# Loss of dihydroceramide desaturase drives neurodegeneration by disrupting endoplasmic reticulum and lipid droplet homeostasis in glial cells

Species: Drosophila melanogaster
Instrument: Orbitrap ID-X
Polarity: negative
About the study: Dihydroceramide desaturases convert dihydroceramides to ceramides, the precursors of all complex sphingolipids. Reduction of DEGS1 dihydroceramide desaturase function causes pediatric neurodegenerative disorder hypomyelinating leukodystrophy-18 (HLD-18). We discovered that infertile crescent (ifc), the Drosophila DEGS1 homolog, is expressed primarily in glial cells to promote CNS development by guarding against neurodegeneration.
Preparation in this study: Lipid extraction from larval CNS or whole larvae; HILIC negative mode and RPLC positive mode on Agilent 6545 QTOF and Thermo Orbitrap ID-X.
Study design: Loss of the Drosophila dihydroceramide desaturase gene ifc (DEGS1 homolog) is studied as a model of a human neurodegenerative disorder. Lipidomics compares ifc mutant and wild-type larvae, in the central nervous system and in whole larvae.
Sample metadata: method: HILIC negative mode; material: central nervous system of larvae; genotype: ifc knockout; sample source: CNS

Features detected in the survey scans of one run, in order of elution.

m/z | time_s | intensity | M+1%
113.024 | 346 | 6.0e3 | -
161.046 | 346 | 5.4e3 | -
168.050 | 346 | 4.3e3 | -
144.066 | 346 | 4.1e3 | -
87.045 | 346 | 3.7e3 | -
361.008 | 346 | 3.1e3 | -
123.056 | 346 | 3.0e3 | -
143.108 | 346 | 2.9e3 | -
131.035 | 346 | 2.8e3 | -
150.056 | 346 | 2.1e3 | -
173.045 | 346 | 2.1e3 | -
119.035 | 346 | 2.0e3 | -
74.991 | 346 | 1.8e3 | -
188.054 | 348 | 1.7e4 | -
135.045 | 348 | 5.5e3 | -
142.051 | 348 | 5.3e3 | -
130.051 | 348 | 4.9e3 | -
105.936 | 348 | 4.7e3 | -
137.036 | 348 | 4.3e3 | -
162.982 | 348 | 4.3e3 | -
139.051 | 348 | 3.6e3 | -
115.051 | 348 | 3.3e3 | -
96.960 | 348 | 2.7e3 | -
107.934 | 348 | 2.6e3 | -
170.046 | 348 | 2.0e3 | -
160.051 | 348 | 1.8e3 | -
259.119 | 348 | 1.8e3 | -
306.070 | 350 | 2.3e4 | 15
306.067 | 350 | 6.6e3 | -
132.020 | 350 | 6.5e3 | -
320.011 | 350 | 3.5e3 | -
124.040 | 350 | 3.2e3 | -
112.004 | 350 | 2.9e3 | -
217.022 | 350 | 2.7e3 | -
122.025 | 350 | 2.4e3 | -
153.030 | 350 | 2.3e3 | -
157.087 | 350 | 2.1e3 | -
165.030 | 350 | 2.1e3 | -
134.035 | 350 | 1.9e3 | -
168.028 | 352 | 2.4e4 | -
315.081 | 352 | 1.8e4 | -
102.055 | 352 | 6.9e3 | -
475.113 | 352 | 5.7e3 | -
133.041 | 352 | 5.1e3 | -
357.134 | 352 | 4.2e3 | -
337.063 | 352 | 4.2e3 | -
497.096 | 352 | 3.8e3 | -
160.025 | 352 | 3.7e3 | -
154.942 | 352 | 2.8e3 | -
517.166 | 352 | 2.8e3 | -
171.102 | 352 | 2.7e3 | -
94.030 | 352 | 2.3e3 | -
250.020 | 352 | 2.1e3 | -
328.059 | 354 | 1.6e4 | -
152.534 | 354 | 1.3e4 | -
275.089 | 354 | 9.0e3 | -
91.029 | 354 | 5.6e3 | -
272.089 | 354 | 5.3e3 | -
156.946 | 354 | 3.7e3 | -
156.041 | 354 | 3.3e3 | -
76.519 | 354 | 2.3e3 | -
143.036 | 354 | 2.3e3 | -
488.029 | 354 | 2.0e3 | -
117.018 | 356 | 1.3e4 | -
173.494 | 356 | 6.4e3 | -
85.029 | 356 | 3.8e3 | -
111.056 | 356 | 3.0e3 | -
86.025 | 356 | 2.8e3 | -
171.139 | 356 | 2.5e3 | -
143.108 | 356 | 2.5e3 | -
132.929 | 356 | 2.3e3 | -
158.047 | 356 | 2.1e3 | -
155.058 | 356 | 1.7e3 | -
323.097 | 358 | 1.1e4 | -
136.051 | 358 | 7.4e3 | -
154.058 | 358 | 5.6e3 | -
217.058 | 358 | 5.4e3 | -
109.041 | 358 | 5.1e3 | -
261.073 | 358 | 4.8e3 | -
73.029 | 358 | 4.0e3 | -
161.046 | 358 | 3.7e3 | -
182.036 | 358 | 1.9e3 | -
110.072 | 359 | 2.3e4 | -
664.120 | 359 | 1.3e4 | 20
93.045 | 359 | 1.0e4 | -
309.132 | 359 | 8.2e3 | -
118.041 | 359 | 6.8e3 | -
365.150 | 359 | 4.2e3 | -
136.040 | 359 | 3.3e3 | -
85.004 | 359 | 3.0e3 | -
115.051 | 359 | 3.0e3 | -
153.030 | 359 | 2.5e3 | -
143.071 | 359 | 2.0e3 | -
331.114 | 361 | 1.4e4 | 11
137.035 | 361 | 1.2e4 | -
155.059 | 361 | 7.9e3 | -
365.051 | 361 | 6.5e3 | -
156.946 | 361 | 5.2e3 | -
142.051 | 361 | 5.1e3 | -
110.071 | 361 | 3.8e3 | -
